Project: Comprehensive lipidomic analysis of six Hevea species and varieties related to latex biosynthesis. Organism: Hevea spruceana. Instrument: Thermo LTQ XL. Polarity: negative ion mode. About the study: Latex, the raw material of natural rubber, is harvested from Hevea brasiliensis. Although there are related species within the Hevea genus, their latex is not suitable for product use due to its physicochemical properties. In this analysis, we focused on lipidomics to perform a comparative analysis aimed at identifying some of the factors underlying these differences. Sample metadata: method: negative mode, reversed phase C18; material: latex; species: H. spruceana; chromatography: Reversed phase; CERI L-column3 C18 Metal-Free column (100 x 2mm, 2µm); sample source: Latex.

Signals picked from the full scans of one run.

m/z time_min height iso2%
715.2 18.49 2.7e3 -
502.1 18.52 4.3e3 -
805.2 18.55 4.5e3 -
1122.3 18.60 3.3e3 -
1175.8 18.74 9.2e4 -
1221.8 18.74 7.4e4 -
1238.8 18.74 3.1e4 -
1211.8 18.74 2.6e4 -
989.6 18.74 1.1e4 -
249.1 18.88 1.6e4 -
981.1 18.88 2.0e3 -
642.1 18.95 2.7e3 -
486.2 18.95 1.7e3 -
699.5 19.01 1.4e4 -
767.5 19.01 3.2e3 -
249.1 19.08 1.5e4 -
831.6 19.08 9.3e3 -
814.6 19.15 1.6e4 -
804.6 19.15 1.3e4 -
797.6 19.22 6.6e3 -
991.7 19.39 7.5e3 -
996.7 19.57 4.0e3 -
667.5 19.62 4.6e3 -
638.2 19.62 2.2e3 -
250.2 19.72 2.2e3 -
543.1 19.73 5.2e3 -
860.6 19.86 2.7e4 -
850.6 19.93 1.5e4 -
877.6 19.93 1.5e4 -
814.6 19.93 1.4e4 -
701.5 19.93 6.7e3 -
928.6 19.93 6.1e3 -
1262.7 20.15 2.1e3 -
859.6 20.35 5.2e3 -
796.6 20.35 2.6e3 -
842.6 20.42 1.2e4 -
832.6 20.42 5.6e3 -
502.1 20.42 4.4e3 -
517.1 20.42 3.4e3 -
249.1 20.49 1.4e4 -
593.2 20.49 1.3e4 -
233.2 20.49 5.7e3 -
485.3 20.49 5.2e3 -
874.7 20.56 2.3e4 -
891.7 20.56 1.2e4 -
864.6 20.56 1.2e4 -
828.7 20.56 8.1e3 -
642.1 20.56 3.3e3 -
806.2 20.70 4.5e3 -
882.2 20.70 4.3e3 -
503.1 20.70 3.3e3 -
1262.7 20.76 2.1e3 -
695.5 20.88 3.3e3 -
856.6 20.97 4.3e3 -
846.6 20.97 3.7e3 -
249.1 21.04 1.6e4 -
688.6 21.04 3.6e3 -
888.7 21.10 8.5e4 16
905.7 21.10 3.8e4 -
842.7 21.10 3.3e4 -
956.7 21.10 2.0e4 -
878.6 21.17 4.3e4 -
881.6 21.17 7.7e3 -
946.6 21.17 4.9e3 -
941.6 21.17 2.6e3 -
1129.3 21.24 7.2e3 -
594.2 21.24 4.9e3 -
1190.6 21.24 1.9e3 -
517.1 21.31 2.8e3 -
250.2 21.38 2.9e3 -
737.6 21.44 5.4e3 -
870.7 21.56 2.7e4 27
717.6 21.56 1.7e4 -
860.6 21.56 1.5e4 25
887.7 21.56 1.4e4 -
824.7 21.56 9.0e3 -
1262.7 21.56 2.1e3 -
654.6 21.63 1.6e4 -
690.6 21.63 1.5e4 -
700.6 21.63 1.3e4 -
902.7 21.70 2.9e4 21
892.7 21.70 1.1e4 -
919.7 21.70 1.0e4 -
856.7 21.70 6.8e3 -
894.7 21.70 5.5e3 -
712.6 21.70 5.0e3 -
807.2 21.70 2.1e3 -
970.7 21.77 4.5e3 -
249.1 21.90 1.7e4 -
501.1 21.90 1.2e4 -
233.2 21.90 7.6e3 -
891.7 21.97 3.2e3 -
729.2 22.04 3.0e3 -
250.2 22.09 2.7e3 -
1262.7 22.09 2.1e3 -
1000.7 22.12 3.5e3 -
668.6 22.19 1.9e4 -
714.6 22.19 1.8e4 -
704.6 22.19 1.5e4 -
790.2 22.19 1.4e4 -
